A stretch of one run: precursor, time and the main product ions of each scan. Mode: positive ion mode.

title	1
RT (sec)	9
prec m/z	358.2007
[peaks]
- 256.964 [41]
- 341.095 [100]
- 358.205 [18]

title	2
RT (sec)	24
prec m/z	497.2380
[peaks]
- 136.940 [13]
- 218.943 [13]
- 234.917 [5]
- 300.947 [3]
- 316.920 [12]
- 317.117 [1]
- 332.895 [2]
- 398.923 [4]
- 414.898 [1]
- 495.657 [1]
- 497.237 [100]

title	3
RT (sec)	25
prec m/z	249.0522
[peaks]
- 111.045 [3]
- 117.073 [2]
- 132.137 [2]
- 133.100 [2]
- 136.072 [6]
- 150.974 [8]
- 155.070 [2]
- 166.132 [3]
- 166.950 [41]
- 200.100 [3]
- 200.138 [3]
- 214.154 [5]
- 231.090 [2]
- 249.050 [100]

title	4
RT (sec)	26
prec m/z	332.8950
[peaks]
- 136.940 [100]
- 168.949 [4]
- 234.917 [90]
- 235.016 [4]
- 251.015 [4]
- 251.046 [7]
- 251.117 [7]
- 332.895 [40]

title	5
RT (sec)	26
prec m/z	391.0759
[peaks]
- 149.023 [48]
- 167.034 [5]
- 279.160 [5]
- 293.060 [6]
- 309.105 [5]
- 309.135 [5]
- 374.245 [100]

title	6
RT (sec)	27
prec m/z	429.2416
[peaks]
- 136.942 [81]
- 150.977 [65]
- 166.952 [100]
- 218.943 [83]
- 249.025 [79]
- 265.063 [65]
- 330.957 [93]
- 331.124 [82]
- 347.126 [72]
- 347.163 [53]
- 367.038 [47]
- 369.120 [47]
- 411.135 [82]
- 411.160 [68]

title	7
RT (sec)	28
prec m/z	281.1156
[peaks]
- 84.083 [4]
- 121.028 [5]
- 122.035 [4]
- 123.117 [21]
- 149.022 [64]
- 150.026 [85]
- 151.028 [100]
- 180.138 [5]
- 206.090 [11]
- 207.091 [20]
- 208.133 [39]
- 263.166 [7]
- 263.205 [5]

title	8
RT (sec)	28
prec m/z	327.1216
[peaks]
- 59.062 [54]
- 98.984 [55]
- 153.072 [40]
- 174.993 [63]
- 221.123 [41]
- 251.002 [46]
- 267.112 [38]
- 267.176 [54]
- 291.197 [35]
- 295.148 [55]
- 309.203 [64]
- 309.242 [56]
- 310.178 [41]
- 310.231 [100]

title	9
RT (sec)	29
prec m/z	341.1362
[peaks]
- 59.064 [77]
- 152.063 [57]
- 165.073 [52]
- 185.087 [49]
- 221.122 [57]
- 228.188 [49]
- 229.042 [49]
- 257.159 [81]
- 281.090 [81]
- 281.144 [98]
- 281.218 [61]
- 323.102 [65]
- 323.221 [100]
- 323.250 [54]

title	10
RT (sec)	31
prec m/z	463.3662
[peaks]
- 88.113 [58]
- 376.259 [12]
- 463.363 [100]

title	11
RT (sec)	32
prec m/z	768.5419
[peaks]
- 376.259 [92]
- 393.286 [100]
- 751.513 [27]
- 768.539 [20]

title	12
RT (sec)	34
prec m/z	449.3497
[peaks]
- 74.098 [14]
- 293.189 [1]
- 376.261 [11]
- 449.350 [100]

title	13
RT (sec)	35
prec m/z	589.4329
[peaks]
- 154.122 [25]
- 196.169 [4]
- 214.180 [100]
- 376.261 [6]
- 589.430 [88]

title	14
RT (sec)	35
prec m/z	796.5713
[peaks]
- 376.261 [27]
- 409.164 [5]
- 410.166 [4]
- 421.318 [100]
- 796.564 [12]

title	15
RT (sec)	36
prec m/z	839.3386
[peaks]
- 425.136 [5]
- 453.166 [21]
- 463.365 [84]
- 464.368 [100]
- 839.344 [5]

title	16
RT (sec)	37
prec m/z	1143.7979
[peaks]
- 376.259 [54]
- 393.286 [100]
- 751.513 [35]
- 768.539 [93]
- 1143.793 [32]

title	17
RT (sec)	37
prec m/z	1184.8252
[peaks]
- 434.313 [100]
- 809.567 [46]
- 1184.817 [31]

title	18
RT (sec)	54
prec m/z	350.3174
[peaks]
- 256.261 [7]
- 257.269 [5]
- 258.269 [13]
- 332.304 [2]
- 333.254 [43]
- 350.315 [100]

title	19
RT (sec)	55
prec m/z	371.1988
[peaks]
- 57.074 [6]
- 59.062 [100]
- 268.262 [91]
- 288.096 [5]
- 293.172 [6]
- 311.176 [13]
- 353.241 [4]
- 353.316 [6]
- 354.269 [4]
- 371.196 [100]

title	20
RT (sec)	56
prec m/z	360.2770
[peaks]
- 105.034 [17]
- 163.075 [100]
- 343.155 [21]

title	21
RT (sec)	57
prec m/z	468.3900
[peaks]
- 104.108 [9]
- 184.073 [100]
- 283.176 [16]
- 433.321 [6]
- 450.294 [23]
- 451.340 [9]
- 451.363 [5]
- 468.385 [30]

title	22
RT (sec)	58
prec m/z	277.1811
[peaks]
- 98.976 [67]
- 151.088 [32]
- 157.019 [63]
- 158.011 [54]
- 158.994 [18]
- 203.110 [55]
- 217.038 [65]
- 217.052 [40]
- 217.082 [30]
- 221.119 [100]
- 235.103 [18]
- 235.162 [13]
- 235.178 [40]
- 259.272 [28]

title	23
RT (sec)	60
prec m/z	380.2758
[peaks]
- 60.083 [7]
- 102.129 [100]
- 195.123 [13]
- 251.047 [20]
- 306.251 [5]
- 307.244 [5]
- 320.152 [5]
- 327.240 [4]
- 363.187 [11]
- 363.307 [16]

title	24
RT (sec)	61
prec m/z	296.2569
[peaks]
- 149.023 [100]
- 205.086 [18]
- 279.159 [21]
- 296.254 [17]

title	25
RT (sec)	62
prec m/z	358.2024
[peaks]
- 59.063 [7]
- 149.024 [12]
- 205.088 [7]
- 256.962 [29]
- 281.209 [8]
- 300.288 [14]
- 309.205 [10]
- 309.242 [10]
- 313.146 [26]
- 323.259 [7]
- 341.093 [95]
- 341.228 [9]
- 341.265 [14]
- 358.201 [100]

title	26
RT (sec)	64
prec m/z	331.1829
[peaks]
- 91.055 [59]
- 92.058 [33]
- 149.023 [75]
- 150.026 [51]
- 205.085 [21]
- 206.089 [31]
- 240.073 [5]
- 313.142 [5]
- 314.146 [100]
- 331.181 [10]

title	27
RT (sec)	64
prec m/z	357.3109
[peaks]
- 59.062 [100]
- 88.112 [13]
- 123.113 [6]
- 161.134 [6]
- 171.068 [6]
- 209.074 [7]
- 256.978 [13]
- 296.972 [6]
- 339.237 [8]
- 339.292 [10]
- 339.338 [8]
- 340.216 [19]
- 340.289 [10]
- 340.356 [6]

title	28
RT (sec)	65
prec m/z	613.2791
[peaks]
- 301.143 [15]
- 335.124 [100]
- 613.283 [19]

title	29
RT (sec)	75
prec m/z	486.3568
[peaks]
- 59.062 [3]
- 88.111 [29]
- 339.176 [1]
- 399.244 [6]
- 426.284 [2]
- 433.319 [1]
- 433.340 [1]
- 433.368 [3]
- 437.323 [2]
- 451.371 [2]
- 486.357 [100]

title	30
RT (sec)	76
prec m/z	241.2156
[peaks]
- 54.988 [6]
- 98.975 [100]
- 140.001 [53]
- 158.995 [17]
- 159.034 [8]
- 180.979 [29]
- 181.028 [12]
- 200.022 [4]
- 209.191 [5]
- 223.211 [4]
- 241.217 [22]

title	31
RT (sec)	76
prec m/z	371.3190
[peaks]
- 59.062 [100]
- 88.116 [6]
- 111.040 [8]
- 129.056 [9]
- 147.116 [4]
- 166.956 [5]
- 223.102 [5]
- 268.977 [7]
- 275.204 [4]
- 294.231 [6]
- 322.245 [14]
- 335.248 [6]
- 336.293 [5]
- 353.337 [6]

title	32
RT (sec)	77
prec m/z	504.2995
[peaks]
- 361.274 [12]
- 362.273 [8]
- 363.280 [44]
- 445.234 [9]
- 504.301 [100]

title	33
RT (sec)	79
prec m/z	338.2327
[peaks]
- 59.063 [100]
- 60.065 [15]
- 60.083 [21]
- 119.086 [6]
- 149.019 [6]
- 262.249 [5]
- 279.156 [13]
- 280.100 [4]
- 280.161 [5]
- 321.175 [14]
- 321.238 [11]

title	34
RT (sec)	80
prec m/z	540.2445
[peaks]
- 184.071 [5]
- 405.150 [25]
- 445.179 [12]
- 479.189 [38]
- 523.226 [100]
- 540.245 [36]

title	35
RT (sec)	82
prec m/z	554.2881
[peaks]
- 413.267 [100]
- 496.342 [11]
- 554.285 [95]

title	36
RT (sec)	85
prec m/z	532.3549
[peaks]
- 59.063 [6]
- 239.147 [7]
- 254.247 [10]
- 269.232 [8]
- 389.268 [26]
- 390.272 [17]
- 391.251 [7]
- 391.275 [100]
- 435.366 [86]
- 437.335 [5]
- 452.392 [80]
- 479.329 [6]
- 497.386 [10]
- 532.352 [74]

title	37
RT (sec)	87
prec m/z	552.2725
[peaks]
- 164.008 [4]
- 184.071 [3]
- 266.283 [4]
- 364.260 [16]
- 411.252 [12]
- 411.312 [4]
- 414.332 [7]
- 463.220 [4]
- 476.229 [7]
- 494.235 [4]
- 494.253 [4]
- 509.229 [14]
- 509.257 [6]
- 552.276 [100]

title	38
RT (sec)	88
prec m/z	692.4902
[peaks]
- 184.073 [11]
- 253.192 [5]
- 283.239 [4]
- 379.301 [4]
- 397.310 [34]
- 414.267 [3]
- 414.338 [32]
- 577.516 [10]
- 632.263 [3]
- 674.410 [6]
- 675.339 [3]
- 675.464 [4]
- 675.492 [2]
- 692.480 [100]

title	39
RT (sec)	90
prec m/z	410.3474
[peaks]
- 132.138 [10]
- 177.114 [5]
- 239.143 [6]
- 268.166 [6]
- 309.193 [6]
- 350.162 [8]
- 350.211 [7]
- 357.281 [12]
- 375.249 [7]
- 392.298 [8]
- 392.351 [7]
- 393.251 [31]
- 393.325 [100]
- 410.351 [77]

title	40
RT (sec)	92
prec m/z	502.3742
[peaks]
- 133.085 [4]
- 165.091 [3]
- 247.206 [3]
- 291.232 [6]
- 359.204 [13]
- 361.269 [3]
- 443.276 [7]
- 485.345 [47]
- 502.369 [100]

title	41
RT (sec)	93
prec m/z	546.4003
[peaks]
- 104.107 [7]
- 133.085 [8]
- 165.091 [6]
- 184.072 [68]
- 247.205 [10]
- 291.230 [17]
- 335.261 [12]
- 403.230 [19]
- 487.249 [7]
- 487.266 [6]
- 528.331 [13]
- 528.349 [10]
- 529.201 [8]
- 529.369 [100]

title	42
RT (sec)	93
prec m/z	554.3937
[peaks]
- 184.072 [10]
- 413.306 [4]
- 478.327 [6]
- 496.339 [100]
- 554.393 [18]

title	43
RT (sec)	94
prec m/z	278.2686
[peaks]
- 149.023 [100]
- 158.011 [7]
- 205.083 [15]
- 261.241 [14]

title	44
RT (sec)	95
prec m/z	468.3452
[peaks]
- 89.061 [10]
- 104.107 [12]
- 133.085 [13]
- 177.115 [5]
- 283.176 [63]
- 313.281 [8]
- 341.209 [18]
- 342.212 [37]
- 433.304 [7]
- 450.323 [10]
- 451.291 [7]
- 451.358 [34]
- 466.795 [7]
- 468.340 [100]

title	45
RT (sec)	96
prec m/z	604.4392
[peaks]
- 183.098 [3]
- 184.074 [10]
- 305.245 [10]
- 441.309 [7]
- 441.325 [7]
- 519.320 [11]
- 544.315 [4]
- 544.354 [3]
- 545.270 [4]
- 546.360 [20]
- 586.384 [3]
- 587.415 [16]
- 587.446 [6]
- 604.442 [100]

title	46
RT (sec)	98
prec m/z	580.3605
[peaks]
- 184.073 [31]
- 301.141 [14]
- 302.145 [14]
- 504.348 [5]
- 522.355 [82]
- 580.366 [100]

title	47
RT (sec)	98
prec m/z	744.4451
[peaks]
- 184.072 [9]
- 282.279 [43]
- 300.288 [29]
- 467.354 [2]
- 478.328 [3]
- 726.463 [2]
- 744.439 [100]

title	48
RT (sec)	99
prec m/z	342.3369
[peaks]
- 283.263 [91]
- 301.141 [100]
- 307.265 [7]
- 342.336 [93]

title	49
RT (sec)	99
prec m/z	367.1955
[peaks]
- 88.112 [17]
- 89.115 [5]
- 105.002 [1]
- 133.031 [1]
- 149.024 [1]
- 231.064 [1]
- 301.142 [1]
- 322.300 [1]
- 322.315 [2]
- 349.267 [1]
- 349.303 [1]
- 367.196 [100]

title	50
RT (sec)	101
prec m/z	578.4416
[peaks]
- 184.072 [4]
- 252.269 [5]
- 282.277 [100]
- 300.290 [59]
- 301.140 [6]
- 437.292 [5]
- 578.437 [15]

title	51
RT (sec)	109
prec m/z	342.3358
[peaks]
- 283.262 [76]
- 301.141 [100]
- 307.261 [5]
- 342.338 [78]

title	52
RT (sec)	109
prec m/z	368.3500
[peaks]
- 69.071 [2]
- 88.112 [6]
- 89.115 [4]
- 309.280 [56]
- 333.231 [3]
- 333.282 [6]
- 350.305 [3]
- 351.269 [2]
- 351.281 [5]
- 368.351 [100]

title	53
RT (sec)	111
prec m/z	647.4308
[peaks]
- 184.074 [18]
- 343.194 [100]

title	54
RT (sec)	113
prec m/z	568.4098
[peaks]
- 184.072 [12]
- 492.345 [7]
- 510.356 [100]
- 568.411 [14]

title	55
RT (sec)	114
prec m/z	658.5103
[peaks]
- 133.086 [3]
- 177.111 [1]
- 184.074 [6]
- 271.261 [1]
- 315.284 [1]
- 459.282 [3]
- 475.285 [1]
- 475.312 [6]
- 517.333 [1]
- 599.292 [11]
- 599.332 [3]
- 640.368 [1]
- 641.487 [11]
- 658.507 [100]

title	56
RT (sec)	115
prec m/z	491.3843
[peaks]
- 59.063 [15]
- 149.095 [2]
- 323.111 [7]
- 349.212 [1]
- 360.359 [4]
- 379.169 [5]
- 395.403 [5]
- 415.247 [1]
- 431.275 [7]
- 435.227 [3]
- 456.329 [4]
- 473.373 [3]
- 474.374 [2]
- 491.380 [100]

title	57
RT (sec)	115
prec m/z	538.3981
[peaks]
- 184.070 [6]
- 397.298 [13]
- 478.187 [6]
- 478.249 [5]
- 480.343 [100]
- 497.272 [4]
- 520.295 [6]

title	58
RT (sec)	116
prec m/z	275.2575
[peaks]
- 59.064 [17]
- 98.970 [27]
- 107.071 [23]
- 113.951 [33]
- 118.918 [7]
- 131.078 [16]
- 154.977 [100]
- 173.126 [6]
- 256.964 [15]
- 257.263 [15]
- 258.059 [29]
- 258.129 [7]
- 258.145 [7]
- 275.257 [38]

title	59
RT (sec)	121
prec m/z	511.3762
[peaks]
- 104.108 [22]
- 105.111 [6]
- 125.000 [5]
- 184.074 [100]
- 185.076 [30]
- 328.294 [6]
- 451.212 [4]
- 493.348 [62]

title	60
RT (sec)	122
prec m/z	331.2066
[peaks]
- 91.054 [52]
- 92.059 [29]
- 98.985 [12]
- 119.088 [9]
- 149.023 [62]
- 150.027 [47]
- 205.086 [17]
- 206.091 [32]
- 240.069 [8]
- 264.240 [9]
- 313.165 [15]
- 313.278 [12]
- 314.149 [100]
- 316.176 [45]

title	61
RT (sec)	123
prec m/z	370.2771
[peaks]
- 81.071 [1]
- 123.113 [1]
- 140.012 [1]
- 149.130 [1]
- 266.287 [5]
- 307.299 [1]
- 317.283 [3]
- 324.275 [4]
- 329.245 [3]
- 335.298 [14]
- 353.256 [2]
- 353.307 [10]
- 368.207 [1]
- 370.279 [100]

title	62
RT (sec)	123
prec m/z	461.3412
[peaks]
- 59.062 [100]
- 369.202 [15]
- 376.239 [8]
- 376.321 [8]
- 379.271 [8]
- 400.247 [12]
- 401.192 [7]
- 401.230 [12]
- 417.205 [12]
- 417.238 [22]
- 418.246 [94]
- 420.301 [13]
- 426.334 [14]
- 444.354 [13]

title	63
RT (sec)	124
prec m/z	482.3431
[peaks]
- 89.061 [7]
- 133.086 [13]
- 177.113 [7]
- 271.263 [5]
- 283.176 [31]
- 421.209 [6]
- 424.289 [5]
- 465.381 [100]

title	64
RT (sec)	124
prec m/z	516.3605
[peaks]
- 238.154 [4]
- 369.215 [5]
- 375.331 [4]
- 377.316 [9]
- 419.374 [10]
- 455.302 [12]
- 456.331 [3]
- 457.257 [5]
- 457.284 [11]
- 467.373 [5]
- 481.271 [4]
- 481.365 [8]
- 499.361 [4]
- 516.362 [100]

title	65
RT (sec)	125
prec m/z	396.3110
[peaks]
- 119.085 [10]
- 133.102 [11]
- 157.102 [9]
- 171.117 [12]
- 189.163 [10]
- 203.178 [20]
- 245.225 [11]
- 259.242 [10]
- 269.226 [41]
- 287.238 [73]
- 305.247 [8]
- 361.277 [24]
- 379.284 [100]
- 396.307 [89]

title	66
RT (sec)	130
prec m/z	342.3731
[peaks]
- 301.141 [88]
- 301.212 [33]
- 342.373 [100]

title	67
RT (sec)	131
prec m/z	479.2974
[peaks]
- 59.063 [6]
- 299.189 [25]
- 359.213 [8]
- 377.207 [5]
- 378.204 [15]
- 403.299 [5]
- 419.222 [6]
- 419.318 [22]
- 437.305 [12]
- 438.306 [100]
- 447.332 [7]
- 461.359 [5]

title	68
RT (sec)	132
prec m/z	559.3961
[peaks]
- 59.062 [8]
- 302.213 [3]
- 395.202 [2]
- 412.336 [3]
- 418.296 [2]
- 439.200 [2]
- 499.206 [3]
- 499.230 [3]
- 499.306 [2]
- 500.298 [3]
- 516.291 [2]
- 524.426 [1]
- 541.329 [2]
- 559.392 [100]

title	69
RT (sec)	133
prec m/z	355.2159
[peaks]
- 295.195 [100]
- 355.218 [13]

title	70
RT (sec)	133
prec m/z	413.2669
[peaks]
- 59.064 [3]
- 295.195 [26]
- 301.147 [5]
- 349.296 [3]
- 353.148 [2]
- 353.164 [2]
- 353.223 [2]
- 353.242 [4]
- 353.278 [3]
- 355.140 [2]
- 367.309 [2]
- 372.200 [2]
- 395.297 [16]
- 413.266 [100]

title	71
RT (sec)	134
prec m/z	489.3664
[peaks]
- 59.063 [11]
- 211.092 [2]
- 369.188 [2]
- 369.253 [2]
- 395.264 [4]
- 411.300 [3]
- 429.073 [4]
- 429.252 [8]
- 429.299 [5]
- 431.395 [1]
- 440.333 [2]
- 454.341 [4]
- 471.380 [3]
- 489.370 [100]

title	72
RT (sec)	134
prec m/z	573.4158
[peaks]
- 261.043 [3]
- 295.189 [1]
- 317.190 [2]
- 426.330 [1]
- 453.183 [12]
- 513.217 [2]
- 513.264 [2]
- 514.298 [2]
- 530.290 [1]
- 573.411 [100]

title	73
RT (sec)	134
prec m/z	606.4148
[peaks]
- 184.072 [100]
- 364.264 [7]
- 447.342 [5]
- 453.369 [13]
- 465.356 [26]
- 487.277 [17]
- 490.379 [6]
- 490.409 [5]
- 546.301 [8]
- 546.351 [46]
- 548.364 [10]
- 563.278 [4]
- 588.340 [4]
- 588.369 [10]

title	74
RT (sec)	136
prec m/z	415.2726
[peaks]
- 295.194 [100]
- 355.215 [14]
- 355.248 [6]
- 397.311 [7]
- 415.278 [9]

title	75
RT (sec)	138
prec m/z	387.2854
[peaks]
- 59.064 [26]
- 173.128 [20]
- 215.136 [16]
- 292.273 [19]
- 301.155 [23]
- 320.273 [31]
- 327.095 [20]
- 338.287 [39]
- 352.275 [17]
- 352.298 [17]
- 369.324 [18]
- 370.138 [39]
- 370.293 [16]
- 370.304 [100]

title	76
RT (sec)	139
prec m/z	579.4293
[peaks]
- 184.074 [4]
- 301.141 [100]
- 301.211 [14]

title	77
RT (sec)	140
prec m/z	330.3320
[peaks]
- 91.055 [68]
- 149.022 [100]
- 205.084 [36]
- 239.070 [6]
- 263.238 [6]
- 281.247 [17]
- 312.328 [16]
- 313.145 [76]
- 313.272 [18]

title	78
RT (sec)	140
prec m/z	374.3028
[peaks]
- 59.066 [25]
- 88.115 [24]
- 163.146 [16]
- 215.139 [14]
- 253.256 [16]
- 267.267 [32]
- 282.318 [29]
- 293.245 [17]
- 312.326 [61]
- 339.221 [23]
- 339.293 [100]
- 357.174 [23]
- 357.272 [79]
- 357.303 [26]

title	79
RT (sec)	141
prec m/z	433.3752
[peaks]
- 123.116 [2]
- 271.211 [4]
- 289.209 [3]
- 360.289 [25]
- 380.309 [5]
- 384.327 [4]
- 392.179 [3]
- 397.314 [4]
- 398.307 [4]
- 398.323 [4]
- 416.207 [2]
- 416.266 [6]
- 416.323 [4]
- 433.380 [100]

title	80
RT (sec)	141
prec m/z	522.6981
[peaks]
- 104.106 [29]
- 159.066 [44]
- 184.074 [100]
- 192.972 [13]
- 364.259 [18]
- 364.267 [27]
- 377.231 [19]
- 459.218 [82]
- 491.801 [32]
- 501.294 [43]
- 504.347 [29]
- 504.375 [29]
- 505.364 [29]
- 506.361 [29]

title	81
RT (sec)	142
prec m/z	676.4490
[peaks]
- 184.073 [94]
- 491.364 [10]
- 491.386 [7]
- 616.177 [100]
- 617.342 [5]
- 641.454 [4]
- 658.388 [12]
- 674.280 [5]

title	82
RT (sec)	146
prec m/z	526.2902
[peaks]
- 104.108 [2]
- 167.978 [3]
- 184.073 [9]
- 185.074 [4]
- 186.078 [3]
- 341.306 [5]
- 465.238 [43]
- 483.252 [2]
- 508.375 [8]
- 526.289 [100]

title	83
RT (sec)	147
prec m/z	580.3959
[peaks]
- 184.073 [45]
- 301.141 [100]
- 302.144 [88]
- 395.318 [5]
- 439.341 [86]
- 459.219 [70]
- 519.237 [4]
- 520.271 [97]
- 522.371 [4]
- 562.349 [7]

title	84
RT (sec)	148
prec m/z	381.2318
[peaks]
- 102.128 [5]
- 289.255 [4]
- 321.210 [100]
- 322.218 [5]
- 363.306 [17]
- 381.231 [17]

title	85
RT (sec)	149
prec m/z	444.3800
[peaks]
- 59.063 [22]
- 184.070 [4]
- 185.116 [6]
- 311.294 [19]
- 324.206 [3]
- 325.200 [5]
- 391.352 [4]
- 395.321 [5]
- 403.225 [5]
- 409.326 [5]
- 409.369 [5]
- 427.340 [6]
- 427.371 [10]
- 444.382 [100]

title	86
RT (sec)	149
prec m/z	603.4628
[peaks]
- 321.210 [92]
- 440.350 [5]
- 505.312 [4]
- 542.218 [9]
- 585.368 [6]
- 586.346 [9]
- 603.468 [100]

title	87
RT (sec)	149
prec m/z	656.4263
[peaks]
- 184.072 [33]
- 377.240 [56]
- 378.245 [77]
- 378.300 [10]
- 473.337 [23]
- 473.365 [14]
- 515.377 [36]
- 583.237 [15]
- 583.257 [14]
- 597.297 [15]
- 597.341 [100]
- 638.385 [31]
- 639.309 [48]
- 639.337 [20]

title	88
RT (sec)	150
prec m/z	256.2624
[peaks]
- 77.044 [4]
- 105.032 [11]
- 127.053 [3]
- 127.090 [5]
- 133.083 [5]
- 154.976 [10]
- 163.075 [37]
- 170.091 [3]
- 197.092 [3]
- 214.094 [2]
- 214.151 [6]
- 239.132 [30]
- 239.153 [8]
- 256.263 [100]

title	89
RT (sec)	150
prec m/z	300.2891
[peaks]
- 130.939 [4]
- 133.106 [3]
- 186.999 [3]
- 239.990 [3]
- 247.239 [4]
- 252.269 [3]
- 264.264 [7]
- 282.280 [19]
- 283.100 [2]
- 283.153 [5]
- 283.177 [12]
- 283.261 [24]
- 283.292 [3]
- 300.287 [100]

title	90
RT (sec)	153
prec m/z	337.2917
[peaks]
- 59.063 [61]
- 337.290 [100]

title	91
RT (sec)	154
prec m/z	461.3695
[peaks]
- 59.062 [16]
- 71.059 [3]
- 88.114 [3]
- 141.087 [4]
- 205.156 [2]
- 301.132 [3]
- 314.272 [4]
- 367.216 [6]
- 384.328 [4]
- 388.330 [10]
- 417.215 [2]
- 426.334 [14]
- 443.344 [3]
- 461.375 [100]

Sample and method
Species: Mus musculus
Run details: method: QTOF positive mode; material: macrophages; genotype: wild type
Data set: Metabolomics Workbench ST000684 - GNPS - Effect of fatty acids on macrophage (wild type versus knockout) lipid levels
